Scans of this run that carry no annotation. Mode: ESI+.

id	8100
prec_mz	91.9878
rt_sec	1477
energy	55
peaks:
53.8098 / 1.000 | 53.8122 / 0.799 | 83.4178 / 0.988

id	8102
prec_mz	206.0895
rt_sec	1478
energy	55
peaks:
56.4701 / 0.713 | 63.0183 / 0.844 | 78.7148 / 0.715 | 81.5352 / 0.821 | 94.3284 / 0.851 |
114.9834 / 0.786 | 124.7802 / 0.970 | 135.8322 / 1.000 | 151.7210 / 0.792 | 195.5491 / 0.837

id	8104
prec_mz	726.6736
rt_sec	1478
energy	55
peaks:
60.9454 / 0.569 | 66.9362 / 0.562 | 111.9266 / 0.669 | 116.9558 / 0.735 | 164.0356 / 0.673 |
220.8421 / 0.801 | 389.8003 / 0.732 | 489.8968 / 0.768 | 670.0953 / 1.000 | 701.5591 / 0.914

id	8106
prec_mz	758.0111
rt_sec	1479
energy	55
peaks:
54.9385 / 0.696 | 77.9764 / 0.981 | 168.1950 / 0.959 | 199.8779 / 0.840 | 219.7614 / 0.791 |
308.3571 / 0.909 | 315.0347 / 1.000 | 422.8200 / 1.000 | 490.7340 / 0.879 | 742.1481 / 0.885

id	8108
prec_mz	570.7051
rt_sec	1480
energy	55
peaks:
65.0942 / 0.717 | 81.8709 / 0.749 | 91.9392 / 0.833 | 150.8083 / 0.993 | 185.1817 / 0.950 |
488.4024 / 1.000 | 515.8600 / 0.846

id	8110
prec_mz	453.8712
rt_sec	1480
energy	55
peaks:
56.1792 / 0.792 | 60.5122 / 0.640 | 63.5010 / 0.670 | 67.7416 / 0.688 | 101.8000 / 0.733 |
178.7554 / 0.741 | 179.8256 / 0.718 | 425.0656 / 1.000

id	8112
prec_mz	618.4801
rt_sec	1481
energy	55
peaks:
81.9820 / 0.977 | 161.8383 / 0.864 | 446.0590 / 1.000 | 448.2819 / 0.916

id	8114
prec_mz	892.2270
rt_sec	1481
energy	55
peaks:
124.0635 / 0.837 | 131.0845 / 0.796 | 162.9368 / 0.842 | 459.6753 / 1.000 | 469.3254 / 0.928 |
507.5403 / 0.912 | 560.9934 / 0.839 | 566.0565 / 0.843 | 669.6874 / 0.940 | 834.2592 / 0.907

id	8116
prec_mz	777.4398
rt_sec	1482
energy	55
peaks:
55.8569 / 0.683 | 67.4035 / 0.683 | 68.7167 / 0.660 | 79.2869 / 0.723 | 102.2107 / 0.678 |
102.6760 / 0.680 | 191.5426 / 0.776 | 314.2591 / 1.000 | 319.1737 / 0.805

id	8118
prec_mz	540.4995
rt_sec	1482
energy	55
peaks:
116.5656 / 1.000 | 125.6509 / 0.871 | 208.7672 / 0.866 | 221.1861 / 0.842 | 363.7321 / 0.894

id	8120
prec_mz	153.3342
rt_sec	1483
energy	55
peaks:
53.8692 / 0.703 | 60.4464 / 0.893 | 70.8382 / 0.963 | 90.8993 / 1.000 | 99.9816 / 0.830 |
114.5916 / 0.844 | 123.0347 / 0.900

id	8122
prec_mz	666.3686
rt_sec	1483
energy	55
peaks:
59.0592 / 0.897 | 81.9540 / 0.834 | 138.0192 / 0.882 | 331.8798 / 0.965 | 630.2382 / 1.000

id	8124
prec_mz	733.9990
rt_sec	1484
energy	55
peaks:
72.9801 / 0.655 | 157.0667 / 0.777 | 193.9143 / 0.802 | 236.2081 / 0.776 | 283.2942 / 0.883 |
326.3869 / 0.992 | 427.3327 / 1.000 | 514.9344 / 0.856

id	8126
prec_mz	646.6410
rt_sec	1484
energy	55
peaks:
53.9566 / 0.647 | 73.0318 / 0.675 | 106.8741 / 0.695 | 110.0556 / 0.752 | 136.0385 / 0.748 |
153.1138 / 0.727 | 313.3896 / 0.892 | 620.7443 / 1.000

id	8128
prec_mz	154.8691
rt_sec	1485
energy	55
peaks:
50.5237 / 1.000 | 54.5156 / 0.973 | 68.3985 / 0.945 | 87.3206 / 0.922 | 102.9695 / 0.978

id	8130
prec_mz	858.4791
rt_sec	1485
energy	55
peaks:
113.1266 / 0.923 | 177.4653 / 0.979 | 209.5600 / 0.823 | 673.5752 / 1.000 | 754.9636 / 0.872

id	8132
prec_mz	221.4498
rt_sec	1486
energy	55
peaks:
58.4845 / 0.860 | 72.7837 / 0.941 | 98.6969 / 1.000

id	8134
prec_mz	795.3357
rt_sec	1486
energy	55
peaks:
57.2558 / 0.709 | 58.6675 / 0.733 | 59.7946 / 0.741 | 72.4006 / 0.802 | 85.9326 / 0.748 |
265.4496 / 0.879 | 315.5139 / 1.000

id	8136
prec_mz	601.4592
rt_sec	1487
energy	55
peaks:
54.9103 / 0.926 | 63.4071 / 0.836 | 83.3196 / 0.814 | 85.1810 / 0.875 | 111.5512 / 0.859 |
115.1608 / 1.000 | 115.7612 / 0.871 | 130.4002 / 0.919 | 435.4101 / 0.983 | 530.5553 / 0.955

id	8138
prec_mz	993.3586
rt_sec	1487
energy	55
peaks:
77.8960 / 0.870 | 86.4602 / 0.837 | 87.6124 / 0.812 | 103.4162 / 0.887 | 119.4499 / 0.954 |
148.4288 / 1.000

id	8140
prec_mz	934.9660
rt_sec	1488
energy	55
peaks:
65.7849 / 0.883 | 75.1381 / 0.733 | 99.6697 / 0.875 | 144.3381 / 1.000 | 204.3144 / 0.889 |
363.3613 / 0.906

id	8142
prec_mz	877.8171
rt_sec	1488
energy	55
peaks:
75.1015 / 0.882 | 92.9329 / 0.919 | 93.9524 / 0.886 | 102.1090 / 0.874 | 103.8672 / 0.982 |
186.9667 / 1.000 | 633.7678 / 0.924 | 853.5093 / 0.908

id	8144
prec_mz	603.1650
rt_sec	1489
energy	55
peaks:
59.6080 / 0.819 | 91.3008 / 0.950 | 117.0755 / 0.945 | 179.5579 / 0.902 | 379.6558 / 1.000 |
596.5533 / 0.924

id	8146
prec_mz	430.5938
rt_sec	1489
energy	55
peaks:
88.9149 / 0.794 | 98.3505 / 0.889 | 100.2153 / 0.859 | 106.1558 / 0.846 | 112.0208 / 0.974 |
113.3198 / 0.820 | 120.7576 / 0.883 | 142.6227 / 0.766 | 165.6309 / 0.852 | 276.9051 / 1.000

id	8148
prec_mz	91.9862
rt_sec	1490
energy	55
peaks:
51.4603 / 0.708 | 52.8138 / 0.787 | 56.6678 / 0.731 | 65.6263 / 0.883 | 66.4300 / 0.784 |
73.2781 / 0.924 | 74.2351 / 0.873 | 76.4768 / 1.000

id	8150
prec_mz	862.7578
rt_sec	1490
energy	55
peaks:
132.4989 / 0.747 | 375.9384 / 0.748 | 477.7549 / 1.000 | 480.5439 / 0.895

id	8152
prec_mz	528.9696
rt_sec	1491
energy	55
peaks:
59.9704 / 0.776 | 63.7270 / 0.875 | 67.5779 / 0.731 | 131.3189 / 0.800 | 186.4634 / 0.762 |
191.4414 / 0.786 | 511.4948 / 1.000 | 523.1723 / 0.908

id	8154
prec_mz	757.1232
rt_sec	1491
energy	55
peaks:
77.9356 / 0.858 | 91.9837 / 0.838 | 93.0198 / 0.819 | 155.9131 / 0.876 | 198.0526 / 0.782 |
208.8693 / 0.854 | 240.7657 / 0.926 | 410.4077 / 0.846 | 606.0905 / 1.000

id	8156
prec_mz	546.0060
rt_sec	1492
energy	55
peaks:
53.5295 / 0.753 | 54.4838 / 0.769 | 55.5042 / 0.749 | 78.5127 / 0.798 | 136.6549 / 1.000 |
215.1895 / 0.905 | 216.3863 / 0.851 | 219.5556 / 0.895 | 235.5250 / 0.892 | 254.4392 / 0.942 |
462.3241 / 0.984 | 517.6312 / 0.915

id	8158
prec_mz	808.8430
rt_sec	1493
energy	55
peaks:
157.0082 / 0.823 | 201.1436 / 0.812 | 253.1852 / 0.889 | 295.8071 / 0.830 | 434.9068 / 1.000 |
629.7793 / 0.878

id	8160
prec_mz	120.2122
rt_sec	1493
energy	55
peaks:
53.2497 / 0.954 | 77.7178 / 1.000 | 93.5840 / 0.992

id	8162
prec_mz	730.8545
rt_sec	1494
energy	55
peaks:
73.7528 / 0.855 | 124.3315 / 0.819 | 136.6619 / 0.924 | 165.3292 / 0.885 | 174.4899 / 0.916 |
213.1998 / 1.000 | 242.6118 / 0.908 | 276.1842 / 0.933 | 364.3173 / 0.898

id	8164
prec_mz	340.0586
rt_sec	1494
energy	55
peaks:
56.3213 / 0.843 | 59.4992 / 0.911 | 66.1888 / 0.734 | 66.4114 / 1.000 | 80.6667 / 0.970 |
92.4600 / 0.793 | 110.7755 / 0.796 | 179.9302 / 0.997 | 197.4853 / 0.930 | 332.1931 / 0.907

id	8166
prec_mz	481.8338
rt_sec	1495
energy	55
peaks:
70.6296 / 0.687 | 100.0089 / 0.838 | 105.4059 / 1.000 | 139.9202 / 0.896 | 146.3057 / 0.965 |
192.8041 / 0.892

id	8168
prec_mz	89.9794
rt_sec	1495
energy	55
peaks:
54.7891 / 0.843 | 58.4562 / 0.771 | 62.3132 / 0.909 | 78.0117 / 0.900 | 82.4255 / 1.000

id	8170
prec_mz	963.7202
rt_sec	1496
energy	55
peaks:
74.2077 / 0.950 | 86.1384 / 1.000 | 97.5805 / 0.833 | 424.5546 / 0.981

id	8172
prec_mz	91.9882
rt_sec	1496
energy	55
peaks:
76.1615 / 0.837 | 88.1003 / 1.000

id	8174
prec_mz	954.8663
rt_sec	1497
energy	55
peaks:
71.3843 / 0.676 | 72.7291 / 0.794 | 95.7592 / 0.816 | 116.0498 / 0.820 | 139.1259 / 0.818 |
227.5946 / 0.906 | 281.3642 / 1.000

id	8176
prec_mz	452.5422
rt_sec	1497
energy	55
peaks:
68.9538 / 0.772 | 81.9891 / 1.000 | 182.1633 / 0.832 | 348.3965 / 0.881

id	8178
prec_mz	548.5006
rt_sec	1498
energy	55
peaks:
61.0040 / 0.752 | 62.7465 / 0.867 | 67.8577 / 0.837 | 71.6376 / 0.944 | 76.3819 / 0.854 |
80.8347 / 0.763 | 98.8544 / 0.784 | 103.2594 / 1.000 | 137.7174 / 0.864 | 157.9306 / 0.991

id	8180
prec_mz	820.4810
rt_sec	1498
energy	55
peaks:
88.0856 / 0.652 | 178.9078 / 0.728 | 357.7560 / 1.000 | 532.0878 / 0.827 | 817.1779 / 0.857

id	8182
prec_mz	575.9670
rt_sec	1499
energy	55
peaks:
68.9718 / 0.756 | 108.0629 / 0.908 | 169.0043 / 0.975 | 188.0155 / 1.000 | 319.3546 / 0.990 |
491.9099 / 0.856

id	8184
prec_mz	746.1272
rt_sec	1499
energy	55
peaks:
56.3429 / 0.786 | 59.2738 / 0.724 | 62.6725 / 0.846 | 65.7326 / 0.796 | 73.8244 / 0.886 |
76.5603 / 0.891 | 107.1513 / 0.953 | 109.9458 / 0.841 | 215.6572 / 0.914 | 260.3936 / 0.929 |
313.9176 / 0.848 | 368.6483 / 0.903 | 575.5891 / 1.000

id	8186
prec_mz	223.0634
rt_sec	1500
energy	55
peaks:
50.6931 / 0.811 | 58.9103 / 0.793 | 67.0090 / 0.897 | 116.6570 / 1.000 | 119.9745 / 0.878 |
136.3753 / 0.850

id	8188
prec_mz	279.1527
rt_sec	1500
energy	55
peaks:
57.0227 / 0.665 | 116.0412 / 0.873 | 120.0251 / 0.817 | 122.1492 / 0.810 | 211.8297 / 1.000 |
271.3379 / 0.927

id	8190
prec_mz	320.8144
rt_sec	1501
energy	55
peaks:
58.7253 / 0.799 | 65.3816 / 0.786 | 67.4147 / 0.849 | 83.3182 / 0.921 | 89.4171 / 1.000 |
90.2334 / 0.780 | 99.5347 / 0.774 | 122.2723 / 0.935 | 128.5849 / 0.938 | 158.4705 / 0.835 |
178.3280 / 0.924 | 190.4035 / 0.933 | 243.3959 / 0.854 | 269.1133 / 0.984

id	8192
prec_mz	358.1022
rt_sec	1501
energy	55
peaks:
50.9951 / 0.648 | 62.0533 / 0.809 | 92.8883 / 0.769 | 184.0337 / 0.844 | 223.7558 / 0.866 |
293.0252 / 0.913 | 343.1393 / 1.000

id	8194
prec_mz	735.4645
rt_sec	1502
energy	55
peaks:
62.2127 / 0.718 | 77.8072 / 0.688 | 98.0742 / 0.652 | 108.8102 / 0.615 | 163.3566 / 0.703 |
240.4901 / 0.687 | 261.7274 / 0.836 | 414.7896 / 1.000

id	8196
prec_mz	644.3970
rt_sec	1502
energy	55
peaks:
51.7567 / 0.648 | 52.9981 / 0.628 | 57.2585 / 0.683 | 58.7036 / 0.777 | 62.9692 / 0.746 |
68.8076 / 0.768 | 74.6548 / 0.697 | 81.5969 / 0.738 | 89.4089 / 0.705 | 124.5170 / 0.720 |
594.2189 / 1.000

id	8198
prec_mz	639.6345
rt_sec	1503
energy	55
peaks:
82.4135 / 0.841 | 89.5607 / 0.753 | 89.6853 / 0.818 | 141.6503 / 0.751 | 236.6741 / 0.834 |
457.7706 / 1.000

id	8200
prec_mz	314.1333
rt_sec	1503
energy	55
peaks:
61.5727 / 0.929 | 103.3738 / 0.992 | 170.4092 / 1.000 | 179.8483 / 0.984

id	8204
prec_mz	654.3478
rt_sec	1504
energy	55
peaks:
56.0867 / 0.625 | 265.7606 / 0.743 | 286.0798 / 0.730 | 362.7765 / 0.696 | 431.6727 / 0.830 |
514.1840 / 0.752 | 640.6337 / 0.809 | 645.9903 / 1.000

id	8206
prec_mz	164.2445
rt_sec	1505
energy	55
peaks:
60.3735 / 0.834 | 62.9959 / 0.792 | 62.9997 / 0.727 | 72.7352 / 0.962 | 88.2449 / 0.918 |
102.6271 / 1.000 | 112.6810 / 0.878

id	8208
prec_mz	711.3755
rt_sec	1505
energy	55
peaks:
113.1462 / 0.869 | 153.0627 / 1.000 | 334.3109 / 0.931 | 565.5728 / 0.966 | 607.4639 / 0.961

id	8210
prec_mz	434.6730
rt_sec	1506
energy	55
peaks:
53.3794 / 0.755 | 58.5938 / 0.743 | 67.5390 / 0.755 | 68.1331 / 0.677 | 70.5474 / 0.944 |
76.8965 / 0.946 | 80.7162 / 0.778 | 91.3767 / 0.851 | 110.5075 / 0.806 | 119.0169 / 0.830 |
296.8678 / 0.930 | 364.5027 / 1.000

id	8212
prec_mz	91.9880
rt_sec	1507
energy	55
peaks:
56.3191 / 0.998 | 58.8417 / 0.792 | 63.1532 / 1.000 | 72.4878 / 0.845 | 84.4897 / 0.915

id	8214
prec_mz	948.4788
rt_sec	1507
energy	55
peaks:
92.0323 / 0.777 | 131.0728 / 0.818 | 139.1520 / 0.821 | 226.8660 / 1.000

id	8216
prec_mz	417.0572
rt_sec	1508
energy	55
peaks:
52.1325 / 0.610 | 72.3136 / 0.618 | 73.6111 / 0.617 | 79.5036 / 0.666 | 191.7580 / 0.783 |
204.4942 / 0.784 | 209.4009 / 0.901 | 221.5537 / 0.708 | 347.2443 / 0.792 | 371.7527 / 1.000

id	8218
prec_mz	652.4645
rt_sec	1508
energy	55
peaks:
50.4870 / 0.682 | 89.3882 / 0.656 | 96.9256 / 0.847 | 110.2269 / 0.709 | 120.8255 / 0.707 |
127.7773 / 1.000 | 137.6622 / 0.878 | 258.8282 / 0.849 | 556.8358 / 0.920

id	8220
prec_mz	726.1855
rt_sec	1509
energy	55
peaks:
63.7953 / 0.645 | 67.3505 / 0.823 | 68.8665 / 0.829 | 75.1553 / 0.793 | 95.7293 / 0.894 |
131.4050 / 0.792 | 253.5076 / 0.835 | 281.9655 / 1.000 | 411.9871 / 0.943

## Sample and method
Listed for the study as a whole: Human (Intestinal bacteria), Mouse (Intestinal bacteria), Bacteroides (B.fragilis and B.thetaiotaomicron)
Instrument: Thermo Q-Exactive HF
Material: microbial cells
Method: Fmoc-derivatization-LC-HRMS
Treatment: 13C-labelled inulin tracer
Time: 24 h
This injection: sample source: Human feces
Dataset: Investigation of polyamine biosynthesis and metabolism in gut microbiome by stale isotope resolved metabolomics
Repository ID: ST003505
